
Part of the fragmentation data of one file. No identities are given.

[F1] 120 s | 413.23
413.2300 (9999)

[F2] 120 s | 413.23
105.0700 (274); 149.0219 (218); 170.9444 (249); 234.9375 (107); 255.0578 (168); 258.9949 (111); 282.9004 (118); 282.9055 (121); 283.0921 (347); 283.1051 (107); 314.8669 (223); 351.2225 (182); 351.2298 (380); 362.7150 (133); 367.0589 (113); 377.2017 (146); 377.2100 (635); 378.2118 (134); 395.2209 (6396); 395.2596 (369); 396.3393 (170); 413.2315 (9999)
